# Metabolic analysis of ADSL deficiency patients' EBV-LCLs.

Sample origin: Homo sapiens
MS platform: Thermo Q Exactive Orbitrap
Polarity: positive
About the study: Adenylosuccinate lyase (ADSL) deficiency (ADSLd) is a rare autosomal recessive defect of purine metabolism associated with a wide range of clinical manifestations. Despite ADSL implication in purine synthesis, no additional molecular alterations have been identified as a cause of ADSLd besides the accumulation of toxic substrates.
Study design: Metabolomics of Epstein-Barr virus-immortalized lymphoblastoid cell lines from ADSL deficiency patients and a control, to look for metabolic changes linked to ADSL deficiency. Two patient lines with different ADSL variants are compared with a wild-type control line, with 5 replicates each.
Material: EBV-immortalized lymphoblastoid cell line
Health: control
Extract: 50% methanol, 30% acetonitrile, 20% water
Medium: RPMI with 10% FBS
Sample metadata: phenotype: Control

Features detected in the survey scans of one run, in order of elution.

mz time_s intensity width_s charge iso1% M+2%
294.032 407 1.2e5 5 - - -
90.091 408 1.2e6 9 1 4 -
503.051 408 1.7e5 14 - - -
718.056 408 1.2e5 14 - - -
306.081 408 1.0e5 6 - - -
719.058 409 6.3e5 15 - - -
499.057 409 4.7e5 14 - - -
718.021 409 3.6e5 18 - - -
80.948 409 2.8e5 24 - - -
148.087 409 2.3e5 160 - - -
391.053 409 1.5e5 13 - - -
212.065 409 1.2e5 9 - - -
102.068 409 8.6e4 14 - - -
538.164 409 8.2e4 6 - - -
212.127 410 1.5e5 11 - - -
393.050 410 1.3e5 13 - - -
179.041 410 1.0e5 11 - - -
446.054 411 4.4e5 14 - - -
501.054 411 3.7e5 15 - - -
284.099 411 3.7e5 11 - - -
444.056 411 3.6e5 15 - - -
255.101 411 3.5e5 21 - - -
707.075 411 3.2e5 15 - - -
340.047 411 3.0e5 15 - - -
720.019 411 2.8e5 15 - - -
336.053 411 2.1e5 13 - - -
116.106 411 1.9e5 6 - - -
342.044 411 1.7e5 10 - - -
605.062 411 1.7e5 10 - - -
177.043 411 1.3e5 10 - - -
553.058 411 1.1e5 9 - - -
442.059 411 1.1e5 9 - - -
662.060 411 9.5e4 11 - - -
338.050 413 3.7e5 14 - - -
199.108 413 2.3e5 24 - - -
721.054 413 2.2e5 13 - - -
285.047 413 1.6e5 11 - - -
607.060 413 1.4e5 9 - - -
287.044 413 1.2e5 11 - - -
658.066 413 1.1e5 10 - - -
283.050 413 1.0e5 10 - - -
551.061 413 8.9e4 6 - - -
395.047 413 8.4e4 11 - - -
716.024 414 3.0e5 14 - - -
152.057 414 2.3e5 12 - - -
198.011 414 2.2e5 19 - - -
722.016 414 1.7e5 15 - - -
193.134 414 1.6e5 140 - - -
215.094 414 1.4e5 25 - - -
714.028 414 1.4e5 14 - - -
660.063 414 1.3e5 7 - - -
554.057 414 1.2e5 9 - - -
86.096 415 3.4e5 30 - - -
212.087 415 3.1e5 19 - - -
343.006 415 8.3e4 9 - - -
212.085 416 2.8e5 29 - - -
372.186 418 8.2e4 28 - - -
130.050 419 9.9e4 18 - - -
537.166 419 8.4e4 26 - - -
256.166 420 2.5e5 172 - - -
146.081 421 3.5e5 25 - - -
282.120 421 2.5e5 28 - - -
292.036 421 2.3e5 29 - - -
383.217 421 1.6e5 34 - - -
280.165 421 1.3e5 24 - - -
139.050 421 1.3e5 9 - - -
199.071 421 1.2e5 6 - - -
442.072 421 8.4e4 8 - - -
98.984 423 2.8e5 25 - - -
270.181 423 2.4e5 13 - - -
250.988 423 1.5e5 20 - - -
212.128 423 1.5e5 8 - - -
160.108 423 1.2e5 19 - - -
198.862 423 1.1e5 19 - - -
123.055 424 3.9e5 95 - - -
208.108 424 2.2e5 159 - - -
342.202 424 1.7e5 10 - - -
349.994 424 1.3e5 14 - - -
177.055 424 1.3e5 16 - - -
444.068 424 8.6e4 8 - - -
261.121 425 4.5e5 14 - - -
196.865 425 1.3e5 14 - - -
144.065 425 1.3e5 20 - - -
298.097 425 1.2e5 15 - - -
178.107 425 9.7e4 19 - - -
225.123 425 9.1e4 19 - - -
241.155 426 6.5e5 206 - - -
86.060 426 3.9e5 26 - - -
333.189 426 9.1e4 26 - - -
102.068 426 8.7e4 9 - - -
215.125 428 3.2e5 40 - - -
273.167 428 2.7e5 34 - - -
126.074 428 2.3e5 157 - - -
229.141 428 1.6e5 15 - - -
198.185 428 1.2e5 45 - - -
296.150 428 1.0e5 16 - - -
167.101 429 5.1e5 209 1 15 -
223.129 429 2.5e5 103 - - -
262.144 429 1.1e5 15 - - -
239.089 429 1.0e5 16 - - -
126.091 429 1.0e5 40 - - -
129.127 429 8.2e4 15 - - -
88.076 430 1.1e6 21 - - -
141.114 430 9.6e5 8 - - -
144.085 430 9.2e5 28 - - -
203.053 430 1.2e5 19 - - -
288.225 430 1.1e5 26 - - -
194.129 430 9.3e4 33 - - -
140.071 430 9.0e4 24 - - -
237.123 430 8.8e4 13 - - -
126.055 432 4.4e5 34 - - -
122.076 432 4.0e5 8 - - -
207.159 432 2.2e5 176 - - -
114.066 432 1.5e5 127 - - -
168.123 432 1.4e5 74 - - -
95.024 432 1.3e5 77 - - -
122.075 432 1.2e5 10 - - -
102.055 432 8.5e4 33 - - -
114.091 433 1.1e6 33 - - -
295.166 433 1.7e5 46 - - -
229.155 433 1.6e5 20 - - -
118.123 433 1.5e5 28 - - -
210.170 433 1.3e5 28 - - -
191.082 433 1.1e5 30 - - -
143.076 433 1.1e5 20 - - -
145.134 433 9.1e4 24 - - -
183.078 433 9.0e4 29 - - -
168.066 434 1.5e5 53 - - -
166.086 434 1.3e5 33 - - -
144.079 434 1.3e5 20 - - -
149.071 434 9.8e4 23 - - -
120.102 435 1.7e5 33 - - -
122.089 435 1.3e5 21 - - -
242.158 435 1.2e5 6 - - -
143.088 435 1.2e5 13 - - -
197.117 435 1.1e5 52 - - -
101.107 435 1.1e5 39 - - -
208.119 435 9.4e4 16 - - -
173.079 435 8.8e4 8 - - -
84.057 435 8.5e4 30 - - -
284.004 435 8.2e4 8 - - -
128.071 437 6.3e5 31 - - -
98.984 437 2.5e5 5 - - -
90.055 438 1.9e5 10 - - -
193.095 438 1.4e5 14 - - -
122.066 438 1.3e5 13 - - -
268.154 438 8.7e4 16 - - -
162.105 439 3.2e5 9 - - -
119.049 439 1.6e5 19 - - -
780.633 439 1.2e5 38 - - -
150.055 439 1.2e5 9 - - -
118.065 439 9.3e4 40 - - -
504.291 439 8.9e4 11 - - -
195.123 440 4.3e5 217 - - -
226.045 440 2.3e5 19 - - -
223.108 440 2.0e5 16 - - -
208.128 440 1.8e5 135 - - -
200.059 440 1.6e5 23 - - -
240.171 440 1.2e5 38 - - -
439.382 440 9.8e4 23 - - -
89.079 440 9.2e4 25 - - -
360.213 440 9.1e4 9 - - -
424.363 442 2.5e5 115 - - -
147.044 442 2.2e5 16 - - -
248.027 442 2.0e5 16 - - -
156.138 442 1.5e5 134 - - -
190.127 442 1.3e5 30 - - -
290.161 442 1.2e5 40 - - -
231.143 442 1.0e5 112 - - -
151.087 442 9.6e4 25 - - -
133.086 442 9.1e4 29 - - -
249.135 443 3.0e5 179 - - -
272.150 443 1.9e5 140 - - -
337.177 443 1.2e5 14 - - -
122.086 444 5.7e5 24 1 7 -
122.085 444 5.2e5 21 1 8 -
185.129 444 1.7e5 93 - - -
232.118 444 9.5e4 44 - - -
130.123 444 8.5e4 35 - - -
88.076 445 1.1e6 19 - - -
95.060 445 5.3e5 49 - - -
122.067 445 4.1e5 6 - - -
225.135 445 3.4e5 172 - - -
122.096 445 3.4e5 8 - - -
162.091 445 3.4e5 10 - - -
122.094 445 3.2e5 4 - - -
162.132 445 2.5e5 10 - - -
134.081 445 2.3e5 42 - - -
202.107 445 2.2e5 159 - - -
122.045 445 1.5e5 16 - - -
122.119 445 1.4e5 19 - - -
128.107 445 1.1e5 14 - - -
224.186 445 1.0e5 9 - - -
122.077 447 3.5e5 5 - - -
123.078 447 3.3e5 19 - - -
162.122 447 2.5e5 22 - - -
122.087 447 2.4e5 21 - - -
122.044 447 1.7e5 29 - - -
109.076 447 1.2e5 38 - - -
204.123 447 1.0e5 18 - - -
220.182 447 9.8e4 28 - - -
225.029 447 9.5e4 14 - - -
192.087 447 8.2e4 21 - - -
170.118 448 1.6e5 35 - - -
162.138 448 1.2e5 6 - - -
140.070 448 8.8e4 6 - - -
314.180 449 9.6e4 15 - - -
232.127 450 1.1e5 38 - - -
167.095 450 9.2e4 13 - - -
223.169 450 8.1e4 10 - - -
167.082 452 1.5e5 30 - - -
169.097 452 1.2e5 34 - - -
186.222 452 1.1e5 8 - - -
318.155 452 8.6e4 5 - - -
162.107 453 5.7e5 10 - - -
162.124 453 1.4e5 16 - - -
512.416 453 1.2e5 32 - - -
320.243 453 1.2e5 19 - - -
186.113 453 1.2e5 52 - - -
235.154 453 1.0e5 8 - - -
162.097 453 9.4e4 11 - - -
199.181 453 9.1e4 9 - - -
88.076 454 1.0e6 5 - - -
162.093 454 2.4e5 15 - - -
162.056 454 1.9e5 18 - - -
122.069 454 9.8e4 13 - - -
162.170 455 1.8e5 16 - - -
222.170 455 1.3e5 44 - - -
102.068 455 1.2e5 29 - - -
163.110 457 3.3e5 24 - - -
162.133 457 3.3e5 10 - - -
144.066 457 1.3e5 14 - - -
88.076 458 1.0e6 6 - - -
203.015 458 9.8e4 15 - - -
483.409 458 9.7e4 29 - - -
372.186 458 8.6e4 18 - - -
452.395 459 2.4e5 69 - - -
110.060 459 1.3e5 59 - - -
107.070 459 1.2e5 49 - - -
107.060 459 1.1e5 10 - - -
102.068 459 1.1e5 5 - - -
101.074 459 8.3e4 19 - - -
114.091 460 1.1e6 30 - - -
139.050 460 1.6e5 13 - - -
239.089 460 1.3e5 72 - - -
103.039 460 9.6e4 10 - - -
215.023 460 8.7e4 18 - - -
141.114 462 1.0e6 14 - - -
161.092 462 2.3e5 28 - - -
144.066 463 1.1e5 6 - - -
148.122 463 1.1e5 22 - - -
153.066 463 9.9e4 10 - - -
88.076 464 1.1e6 19 - - -
187.999 464 1.2e5 44 - - -
279.101 464 1.0e5 14 - - -
226.144 464 9.1e4 9 - - -
314.161 464 8.5e4 27 - - -
144.102 466 8.4e5 10 - - -
221.138 466 8.4e4 29 - - -
120.102 468 1.3e5 57 - - -
256.175 468 1.3e5 115 - - -
250.988 468 1.2e5 87 - - -
183.113 468 8.8e4 23 - - -
271.166 469 2.1e5 107 - - -
205.108 469 1.7e5 161 - - -
98.984 471 2.8e5 37 - - -
146.112 471 2.1e5 22 - - -
145.105 471 1.7e5 24 - - -
173.117 471 1.1e5 22 - - -
147.115 471 1.0e5 18 - - -
179.128 471 9.9e4 6 - - -
101.067 471 9.4e4 33 - - -
395.356 471 9.2e4 10 - - -
146.099 471 8.6e4 14 - - -
124.082 471 8.6e4 16 - - -
87.044 471 8.1e4 24 - - -
185.065 472 5.4e5 19 - - -
191.093 472 1.4e5 139 - - -
146.113 472 1.4e5 25 - - -
115.075 472 8.9e4 29 - - -
140.071 472 8.6e4 11 - - -
117.091 472 8.5e4 10 - - -
275.258 473 1.1e5 32 - - -
200.201 474 9.4e4 29 - - -
211.144 474 9.4e4 33 - - -
147.022 474 8.8e4 18 - - -
171.105 474 8.6e4 6 - - -
212.128 476 1.5e5 10 - - -
139.050 476 1.5e5 9 - - -
237.911 476 1.3e5 68 - - -
146.136 476 9.7e4 19 - - -
180.102 478 1.2e5 27 - - -
191.128 479 1.0e5 33 - - -
169.134 479 9.6e4 39 - - -
261.160 479 9.0e4 75 - - -
255.101 481 6.1e5 20 - - -
140.011 481 2.4e5 170 - - -
364.342 481 1.6e5 121 - - -
254.140 481 1.2e5 21 - - -
102.068 481 1.1e5 40 - - -
432.068 481 1.0e5 100 - - -
273.134 481 1.0e5 25 - - -
211.108 481 8.1e4 58 - - -
257.149 482 2.2e5 175 - - -
335.157 482 1.3e5 83 - - -
250.010 482 1.2e5 16 - - -
358.050 482 1.1e5 71 - - -
182.118 482 8.5e4 18 - - -
244.079 482 8.4e4 20 - - -
140.071 482 8.3e4 14 - - -
114.091 483 1.1e6 175 - - -
188.035 483 5.9e5 18 - - -
235.913 483 5.0e5 173 - - -
149.027 483 3.9e5 16 - - -
126.055 483 3.8e5 25 - - -
102.128 483 3.8e5 66 - - -
313.176 483 2.9e5 172 - - -
139.050 483 1.7e5 6 - - -
158.097 483 8.7e4 18 - - -
233.915 485 5.2e5 174 - - -
190.098 485 3.5e5 181 1 16 -
332.186 485 3.0e5 164 - - -
98.984 485 2.9e5 13 - - -
171.120 485 8.1e4 30 - - -
88.076 486 1.0e6 9 1 7 -
210.017 486 2.1e5 19 - - -
247.079 486 1.7e5 19 - - -
205.068 487 9.8e5 32 - - -
206.140 488 1.3e5 147 - - -
286.201 491 1.0e5 32 - - -
291.022 492 1.6e5 19 - - -
88.076 493 9.3e5 5 - - -
269.040 493 2.1e5 20 - - -
405.200 495 4.3e5 127 - - -
247.129 495 1.6e5 34 - - -
540.447 495 8.2e4 29 - - -
139.050 496 1.6e5 5 - - -
232.118 496 1.1e5 89 - - -
248.150 496 8.4e4 64 - - -
229.141 496 8.3e4 35 - - -
141.114 497 1.1e6 16 - - -
98.984 497 3.0e5 14 - - -
140.071 497 9.8e4 6 - - -
197.089 498 2.9e5 19 - - -
156.102 498 1.9e5 39 - - -
172.120 498 1.7e5 8 - - -
430.072 498 1.2e5 42 - - -
112.076 498 1.1e5 58 - - -
227.139 498 9.8e4 10 - - -
261.121 500 3.9e5 118 - - -
228.123 500 1.7e5 103 - - -
212.085 502 2.8e5 54 - - -
343.234 502 1.8e5 20 - - -
212.128 502 1.2e5 20 - - -
786.163 502 9.7e4 19 - - -
228.084 502 9.1e4 86 - - -
171.120 505 8.8e4 19 - - -
350.326 506 2.0e5 165 - - -
167.107 506 1.0e5 102 - - -
309.204 506 1.0e5 52 - - -
140.071 506 9.5e4 11 - - -
168.946 507 3.0e5 96 - - -
304.300 507 1.7e5 105 - - -
198.113 507 1.6e5 125 - - -
132.066 508 2.6e5 20 - - -
226.069 508 1.4e5 95 - - -
190.050 510 1.1e5 45 - - -
171.105 510 9.7e4 40 - - -
98.984 511 3.0e5 9 - - -
113.071 511 1.1e5 9 - - -
202.922 511 1.1e5 28 - - -
117.066 512 1.4e5 69 - - -
344.091 512 8.4e4 16 - - -
180.087 514 8.0e5 19 - - -
206.114 514 2.2e5 18 - - -
159.077 514 2.1e5 24 - - -
170.118 514 1.4e5 90 - - -
158.118 514 8.5e4 8 - - -
274.910 515 1.7e5 53 - - -
141.066 515 1.2e5 124 - - -
275.135 515 1.2e5 15 - - -
171.120 515 9.0e4 18 - - -
155.118 515 8.6e4 37 - - -
144.928 516 1.9e5 101 - - -
192.087 517 8.6e4 29 - - -
220.118 517 8.4e4 59 - - -
185.056 519 1.0e5 13 - - -
89.060 519 8.5e4 38 - - -
259.093 520 1.2e5 9 - - -
212.033 520 1.0e5 40 - - -
214.117 520 8.7e4 48 - - -
234.918 521 4.0e5 90 - - -
164.930 521 8.5e4 37 - - -
88.076 522 1.1e6 35 - - -
141.114 522 1.1e6 6 - - -
188.092 524 2.2e5 118 - - -
90.055 524 1.9e5 19 - - -
245.063 524 1.7e5 14 - - -
406.203 524 1.2e5 48 - - -
218.102 524 1.2e5 25 - - -
